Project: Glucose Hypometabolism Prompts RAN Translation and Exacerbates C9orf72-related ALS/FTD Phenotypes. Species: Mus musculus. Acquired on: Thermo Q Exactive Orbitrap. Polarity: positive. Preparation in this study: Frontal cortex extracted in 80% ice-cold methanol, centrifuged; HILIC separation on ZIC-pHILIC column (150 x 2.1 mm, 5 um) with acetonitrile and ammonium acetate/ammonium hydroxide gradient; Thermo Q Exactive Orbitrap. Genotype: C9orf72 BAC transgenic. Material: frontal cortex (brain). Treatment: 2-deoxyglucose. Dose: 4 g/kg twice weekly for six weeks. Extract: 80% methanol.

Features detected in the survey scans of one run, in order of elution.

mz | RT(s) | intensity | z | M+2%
132.076 | 366 | 4.3e4 | - | -
297.127 | 366 | 3.8e4 | - | -
121.039 | 368 | 5.4e5 | 1 | -
310.146 | 368 | 4.5e5 | 1 | -
215.138 | 368 | 4.0e5 | 1 | -
74.096 | 368 | 3.6e5 | 1 | -
309.150 | 368 | 2.3e5 | - | -
210.113 | 368 | 1.7e5 | - | -
232.048 | 368 | 1.2e5 | - | -
146.153 | 368 | 9.8e4 | - | -
313.090 | 368 | 8.4e4 | - | -
231.169 | 368 | 6.8e4 | - | -
89.071 | 368 | 5.9e4 | - | -
351.172 | 368 | 5.8e4 | - | -
209.117 | 368 | 4.4e4 | - | -
193.087 | 368 | 4.2e4 | - | -
272.099 | 368 | 4.1e4 | - | -
191.022 | 368 | 4.0e4 | - | -
127.111 | 368 | 3.8e4 | - | -
88.075 | 369 | 3.7e5 | - | -
164.106 | 369 | 3.6e5 | - | -
209.077 | 369 | 1.8e5 | - | -
241.101 | 369 | 1.8e5 | - | -
219.133 | 369 | 1.7e5 | - | -
143.092 | 369 | 1.5e5 | - | -
334.142 | 369 | 1.5e5 | - | -
314.087 | 369 | 1.4e5 | - | -
239.101 | 369 | 1.3e5 | - | -
174.091 | 369 | 8.7e4 | - | -
176.164 | 369 | 8.5e4 | - | -
103.086 | 369 | 7.1e4 | - | -
233.098 | 369 | 6.1e4 | - | -
413.123 | 369 | 5.8e4 | - | -
219.119 | 369 | 5.5e4 | - | -
414.119 | 369 | 5.5e4 | - | -
269.160 | 369 | 5.4e4 | - | -
200.127 | 369 | 4.7e4 | - | -
405.099 | 369 | 4.6e4 | - | -
410.179 | 369 | 4.2e4 | - | -
469.173 | 369 | 3.9e4 | - | -
197.103 | 369 | 3.8e4 | - | -
137.038 | 370 | 2.0e5 | - | -
126.066 | 370 | 8.7e4 | - | -
119.035 | 370 | 7.3e4 | - | -
286.175 | 370 | 6.1e4 | - | -
145.097 | 370 | 3.8e4 | - | -
250.104 | 371 | 5.5e5 | 1 | -
276.179 | 371 | 1.5e5 | - | -
167.081 | 371 | 8.5e4 | - | -
138.102 | 371 | 5.9e4 | - | -
313.185 | 371 | 5.8e4 | - | -
224.113 | 371 | 4.4e4 | - | -
202.991 | 371 | 4.3e4 | - | -
307.150 | 371 | 3.8e4 | - | -
160.024 | 373 | 2.4e5 | - | -
252.144 | 373 | 1.1e5 | - | -
259.164 | 373 | 1.0e5 | - | -
211.151 | 373 | 9.9e4 | - | -
181.009 | 374 | 5.4e5 | - | -
296.062 | 374 | 1.6e5 | - | -
209.101 | 374 | 1.0e5 | - | -
201.051 | 374 | 8.7e4 | - | -
226.128 | 374 | 5.8e4 | - | -
311.039 | 375 | 5.5e5 | 1 | 8
196.983 | 375 | 1.5e5 | - | -
160.061 | 375 | 8.9e4 | - | -
244.132 | 375 | 5.7e4 | - | -
235.013 | 375 | 4.4e4 | - | -
154.072 | 376 | 3.9e5 | 1 | -
176.999 | 376 | 3.3e5 | 1 | -
231.083 | 376 | 2.9e5 | 1 | -
180.101 | 376 | 2.2e5 | - | -
99.055 | 376 | 2.0e5 | - | -
155.081 | 376 | 1.1e5 | - | -
137.055 | 376 | 1.0e5 | - | -
370.114 | 376 | 7.2e4 | - | -
360.075 | 376 | 6.1e4 | - | -
352.056 | 376 | 5.0e4 | - | -
137.003 | 376 | 4.6e4 | - | -
137.011 | 376 | 4.4e4 | - | -
447.068 | 376 | 4.3e4 | - | -
274.080 | 376 | 3.7e4 | - | -
122.096 | 378 | 5.3e5 | - | -
137.052 | 378 | 2.4e5 | - | -
317.047 | 378 | 1.7e5 | - | -
222.036 | 378 | 1.3e5 | - | -
292.057 | 378 | 1.1e5 | - | -
567.141 | 378 | 8.2e4 | - | -
137.064 | 378 | 8.2e4 | - | -
137.029 | 378 | 6.0e4 | - | -
223.107 | 378 | 4.4e4 | - | -
182.012 | 378 | 3.7e4 | - | -
189.102 | 378 | 3.7e4 | - | -
428.095 | 378 | 3.5e4 | - | -
371.051 | 379 | 2.2e5 | 1 | -
224.038 | 379 | 2.0e5 | 2 | -
276.039 | 379 | 1.9e5 | - | -
295.046 | 379 | 1.3e5 | - | -
137.036 | 379 | 1.2e5 | - | -
175.998 | 379 | 9.0e4 | - | -
453.085 | 379 | 6.2e4 | - | -
137.032 | 379 | 5.3e4 | - | -
507.089 | 379 | 5.2e4 | - | -
137.028 | 379 | 4.4e4 | - | -
137.060 | 379 | 4.0e4 | - | -
159.021 | 380 | 9.5e4 | - | -
405.178 | 380 | 5.1e4 | - | -
164.081 | 380 | 4.3e4 | - | -
684.199 | 380 | 3.7e4 | 1 | -
161.031 | 380 | 3.5e4 | - | -
111.091 | 380 | 3.4e4 | - | -
165.102 | 381 | 3.7e5 | 1 | -
127.123 | 381 | 3.3e5 | 1 | -
208.132 | 381 | 1.9e5 | - | -
222.148 | 381 | 1.2e5 | - | -
186.091 | 381 | 1.1e5 | - | -
217.104 | 381 | 9.5e4 | - | -
123.099 | 381 | 6.6e4 | - | -
176.532 | 381 | 6.3e4 | - | -
247.096 | 381 | 5.9e4 | - | -
137.058 | 381 | 5.8e4 | - | -
299.117 | 381 | 5.1e4 | - | -
149.107 | 382 | 1.7e5 | - | -
185.107 | 382 | 1.1e5 | - | -
240.133 | 382 | 6.7e4 | - | -
84.081 | 382 | 5.9e4 | - | -
225.082 | 382 | 4.3e4 | - | -
393.033 | 382 | 4.2e4 | - | -
241.060 | 384 | 5.2e5 | 1 | -
121.072 | 384 | 2.7e5 | - | -
130.542 | 384 | 9.7e4 | - | -
181.039 | 384 | 5.7e4 | - | -
339.029 | 384 | 5.7e4 | - | -
132.050 | 384 | 5.5e4 | - | -
159.042 | 384 | 5.3e4 | - | -
141.552 | 384 | 4.8e4 | - | -
103.069 | 384 | 4.6e4 | - | -
149.539 | 384 | 3.5e4 | - | -
260.066 | 385 | 1.6e5 | - | -
202.991 | 385 | 8.4e4 | - | -
111.536 | 385 | 6.5e4 | - | -
317.016 | 385 | 5.0e4 | - | -
289.135 | 385 | 4.1e4 | - | -
250.079 | 385 | 3.7e4 | - | -
244.088 | 385 | 3.4e4 | - | -
219.039 | 386 | 2.0e5 | - | -
286.150 | 386 | 6.1e4 | - | -
240.079 | 386 | 5.4e4 | - | -
159.007 | 386 | 4.3e4 | - | -
260.055 | 386 | 4.2e4 | - | -
182.026 | 388 | 1.8e5 | - | -
228.097 | 388 | 8.0e4 | - | -
184.056 | 388 | 6.0e4 | - | -
203.062 | 388 | 5.5e4 | - | -
94.065 | 388 | 3.4e4 | - | -
202.154 | 389 | 2.9e5 | 1 | -
128.953 | 390 | 8.6e4 | - | -
109.076 | 392 | 3.6e4 | - | -
230.093 | 393 | 8.5e4 | - | -
140.070 | 393 | 7.8e4 | - | -
74.096 | 394 | 3.6e5 | - | -
139.097 | 394 | 2.6e5 | - | -
222.129 | 394 | 4.8e4 | - | -
174.112 | 394 | 4.4e4 | - | -
120.102 | 395 | 2.4e5 | - | -
160.133 | 395 | 9.1e4 | - | -
141.102 | 395 | 6.3e4 | - | -
244.111 | 395 | 5.0e4 | - | -
216.108 | 395 | 4.0e4 | - | -
115.063 | 395 | 3.7e4 | - | -
161.070 | 395 | 3.5e4 | - | -
150.077 | 395 | 3.5e4 | - | -
243.169 | 397 | 3.5e5 | 1 | -
190.129 | 397 | 1.2e5 | - | -
141.065 | 397 | 8.7e4 | - | -
100.112 | 397 | 7.2e4 | - | -
332.118 | 397 | 7.0e4 | - | -
187.095 | 397 | 6.9e4 | - | -
197.077 | 397 | 5.9e4 | - | -
208.093 | 397 | 5.0e4 | - | -
232.150 | 397 | 4.8e4 | - | -
245.149 | 397 | 4.5e4 | - | -
174.098 | 398 | 5.4e5 | 1 | -
176.106 | 398 | 4.1e5 | 1 | -
212.054 | 398 | 3.5e5 | - | -
144.080 | 398 | 2.7e5 | 1 | 20
401.249 | 398 | 2.3e5 | 1 | -
210.049 | 398 | 2.3e5 | 1 | -
189.123 | 398 | 1.7e5 | - | -
190.086 | 398 | 1.4e5 | - | -
155.117 | 398 | 1.2e5 | - | -
212.075 | 398 | 1.2e5 | - | -
149.059 | 398 | 1.0e5 | - | -
103.054 | 398 | 1.0e5 | - | -
131.049 | 398 | 9.7e4 | - | -
237.106 | 398 | 5.9e4 | - | -
139.122 | 398 | 5.3e4 | - | -
135.080 | 398 | 4.4e4 | - | -
270.147 | 398 | 4.3e4 | - | -
397.109 | 398 | 3.9e4 | - | -
127.050 | 398 | 3.7e4 | - | -
302.124 | 399 | 1.8e5 | 1 | -
206.077 | 399 | 1.4e5 | - | -
412.167 | 399 | 8.4e4 | - | -
164.091 | 399 | 6.3e4 | - | -
142.097 | 399 | 6.2e4 | - | -
139.086 | 399 | 5.8e4 | - | -
125.107 | 399 | 5.4e4 | - | -
310.175 | 399 | 4.8e4 | - | -
305.091 | 399 | 4.8e4 | - | -
162.129 | 399 | 4.2e4 | - | -
156.076 | 399 | 4.0e4 | - | -
226.023 | 399 | 3.9e4 | - | -
190.107 | 399 | 3.8e4 | - | -
115.123 | 399 | 3.7e4 | - | -
158.081 | 399 | 3.7e4 | - | -
148.075 | 399 | 3.5e4 | - | -
240.065 | 399 | 3.4e4 | - | -
189.078 | 400 | 1.8e5 | - | -
201.038 | 400 | 1.6e5 | - | -
174.148 | 400 | 1.4e5 | - | -
212.102 | 400 | 1.3e5 | - | -
363.704 | 400 | 1.2e5 | - | -
167.083 | 400 | 1.0e5 | - | -
312.992 | 400 | 7.3e4 | - | -
226.090 | 400 | 7.0e4 | - | -
230.044 | 400 | 6.1e4 | - | -
229.071 | 400 | 5.9e4 | - | -
188.082 | 400 | 5.9e4 | - | -
136.088 | 400 | 4.8e4 | - | -
227.138 | 400 | 4.5e4 | - | -
191.164 | 400 | 4.4e4 | - | -
138.127 | 400 | 4.2e4 | - | -
170.081 | 400 | 3.8e4 | - | -
145.133 | 400 | 3.7e4 | - | -
79.989 | 400 | 3.6e4 | - | -
241.010 | 400 | 3.4e4 | - | -
151.144 | 402 | 1.9e5 | - | -
117.102 | 402 | 8.5e4 | - | -
363.123 | 402 | 7.6e4 | - | -
161.107 | 402 | 5.7e4 | - | -
169.060 | 402 | 5.5e4 | - | -
226.047 | 402 | 4.5e4 | - | -
205.120 | 403 | 5.2e5 | - | -
137.079 | 403 | 3.8e5 | - | -
154.086 | 403 | 1.4e5 | - | -
173.010 | 403 | 5.0e4 | - | -
198.140 | 403 | 4.4e4 | - | -
102.091 | 404 | 1.8e5 | - | -
113.107 | 404 | 8.7e4 | - | -
208.990 | 404 | 4.4e4 | - | -
85.028 | 405 | 3.2e5 | - | -
72.081 | 405 | 7.0e4 | - | -
364.206 | 405 | 5.7e4 | - | -
131.118 | 405 | 5.4e4 | - | -
199.039 | 407 | 1.7e5 | - | -
206.100 | 407 | 1.0e5 | - | -
181.162 | 407 | 8.2e4 | - | -
303.071 | 407 | 7.1e4 | - | -
145.049 | 408 | 4.1e5 | - | -
226.104 | 408 | 3.9e5 | - | -
145.071 | 408 | 3.2e5 | - | -
268.139 | 408 | 7.9e4 | - | -
299.243 | 408 | 6.6e4 | - | -
85.028 | 409 | 3.4e5 | - | -
146.980 | 409 | 2.0e5 | - | -
132.096 | 409 | 1.9e5 | - | -
268.112 | 409 | 1.6e5 | - | -
407.237 | 409 | 1.6e5 | - | -
431.181 | 409 | 1.5e5 | - | -
758.218 | 409 | 7.4e4 | - | -
344.098 | 409 | 3.3e4 | - | -
228.082 | 410 | 4.7e5 | - | -
241.049 | 410 | 4.5e5 | - | -
204.153 | 410 | 2.4e5 | - | -
204.144 | 410 | 2.1e5 | - | -
112.050 | 410 | 1.8e5 | - | -
88.112 | 410 | 1.5e5 | - | -
204.095 | 410 | 1.3e5 | - | -
176.065 | 410 | 1.2e5 | - | -
204.201 | 410 | 1.1e5 | - | -
133.098 | 410 | 1.1e5 | - | -
204.047 | 410 | 8.4e4 | - | -
124.075 | 410 | 8.4e4 | - | -
289.136 | 410 | 7.1e4 | - | -
185.021 | 410 | 7.1e4 | - | -
104.992 | 410 | 6.3e4 | - | -
102.091 | 412 | 5.4e5 | 1 | -
204.141 | 412 | 2.3e5 | - | -
200.023 | 412 | 1.8e5 | - | -
204.098 | 412 | 1.6e5 | - | -
204.149 | 412 | 1.4e5 | - | -
204.061 | 412 | 1.0e5 | - | -
204.162 | 412 | 9.8e4 | - | -
106.086 | 412 | 9.3e4 | - | -
263.157 | 412 | 8.0e4 | - | -
204.138 | 413 | 4.3e5 | - | -
222.004 | 413 | 1.8e5 | - | -
127.072 | 413 | 1.3e5 | - | -
162.098 | 413 | 7.0e4 | - | -
137.065 | 413 | 6.6e4 | - | -
187.068 | 414 | 3.3e5 | - | -
223.057 | 414 | 2.3e5 | - | -
132.107 | 414 | 1.7e5 | - | -
112.075 | 414 | 1.1e5 | - | -
416.190 | 414 | 7.3e4 | - | -
132.109 | 414 | 5.5e4 | - | -
108.080 | 415 | 2.2e5 | - | -
313.051 | 415 | 1.7e5 | - | -
473.184 | 415 | 1.5e5 | - | -
186.112 | 415 | 1.2e5 | - | -
257.096 | 415 | 9.9e4 | - | -
165.086 | 415 | 6.8e4 | - | -
124.112 | 415 | 6.0e4 | - | -
184.063 | 415 | 5.1e4 | - | -
167.048 | 415 | 4.6e4 | - | -
178.133 | 417 | 5.2e5 | 1 | 9
191.048 | 417 | 3.7e5 | - | -
118.081 | 417 | 3.0e5 | - | -
160.096 | 417 | 2.1e5 | - | -
400.181 | 417 | 1.6e5 | - | -
321.201 | 417 | 1.6e5 | - | -
208.153 | 417 | 1.3e5 | - | -
372.150 | 417 | 1.3e5 | - | -
449.057 | 417 | 7.9e4 | - | -
275.170 | 417 | 7.3e4 | - | -
141.065 | 417 | 6.5e4 | - | -
217.104 | 417 | 6.2e4 | - | -
175.107 | 417 | 4.9e4 | - | -
169.097 | 417 | 4.6e4 | - | -
408.081 | 418 | 1.5e5 | - | -
217.117 | 418 | 1.3e5 | - | -
224.127 | 418 | 1.1e5 | - | -
370.171 | 418 | 9.8e4 | - | -
137.037 | 418 | 9.4e4 | - | -
581.130 | 418 | 8.7e4 | - | -
635.134 | 418 | 7.8e4 | - | -
373.060 | 418 | 7.1e4 | - | -
251.184 | 418 | 7.0e4 | - | -
235.114 | 418 | 5.8e4 | - | -
239.099 | 418 | 5.6e4 | - | -
212.102 | 418 | 5.1e4 | - | -
99.055 | 418 | 5.0e4 | - | -
137.040 | 419 | 4.2e5 | - | -
162.075 | 419 | 2.3e5 | - | -
235.164 | 419 | 1.9e5 | - | -
269.099 | 419 | 1.6e5 | - | -
115.086 | 419 | 1.3e5 | - | -
255.144 | 419 | 1.2e5 | - | -
288.191 | 419 | 9.4e4 | - | -
190.107 | 419 | 7.3e4 | - | -
209.128 | 419 | 5.3e4 | - | -
132.076 | 419 | 4.5e4 | - | -
240.065 | 419 | 4.3e4 | - | -
269.072 | 420 | 2.9e5 | - | -
137.038 | 420 | 1.5e5 | - | -
215.138 | 420 | 1.1e5 | - | -
162.148 | 420 | 9.9e4 | - | -
177.136 | 420 | 7.8e4 | - | -
274.142 | 420 | 7.0e4 | - | -
342.176 | 420 | 7.0e4 | - | -
154.072 | 420 | 6.9e4 | - | -
217.154 | 420 | 5.5e4 | - | -
206.991 | 420 | 5.5e4 | - | -
133.133 | 420 | 4.8e4 | - | -
270.084 | 421 | 4.1e5 | - | -
575.123 | 421 | 3.3e5 | - | -
218.138 | 421 | 2.5e5 | - | -
134.027 | 421 | 2.0e5 | - | -
242.099 | 421 | 1.5e5 | - | -
499.119 | 421 | 9.9e4 | - | -
201.159 | 421 | 9.4e4 | - | -
160.061 | 421 | 8.6e4 | - | -
147.080 | 421 | 7.4e4 | - | -
142.086 | 421 | 7.0e4 | - | -
150.055 | 421 | 5.3e4 | - | -
140.068 | 423 | 4.0e5 | - | -
307.121 | 423 | 1.2e5 | - | -
196.096 | 423 | 9.7e4 | - | -
123.091 | 423 | 7.9e4 | - | -
207.158 | 423 | 6.4e4 | - | -
119.035 | 424 | 1.0e5 | - | -
272.132 | 424 | 8.4e4 | - | -
758.218 | 424 | 6.6e4 | - | -
164.143 | 424 | 6.5e4 | - | -
610.181 | 424 | 6.3e4 | - | -
343.171 | 425 | 2.4e5 | - | -
179.063 | 425 | 7.6e4 | - | -
425.138 | 425 | 7.1e4 | - | -
146.164 | 425 | 5.9e4 | - | -
110.034 | 425 | 5.4e4 | - | -
245.149 | 426 | 3.6e5 | - | -
567.134 | 426 | 1.4e5 | - | -
576.125 | 426 | 1.2e5 | - | -
756.212 | 426 | 1.1e5 | - | -
688.204 | 426 | 8.2e4 | - | -
137.070 | 426 | 7.2e4 | - | -
502.155 | 427 | 9.0e4 | - | -
439.106 | 427 | 8.3e4 | - | -
155.033 | 427 | 7.5e4 | - | -
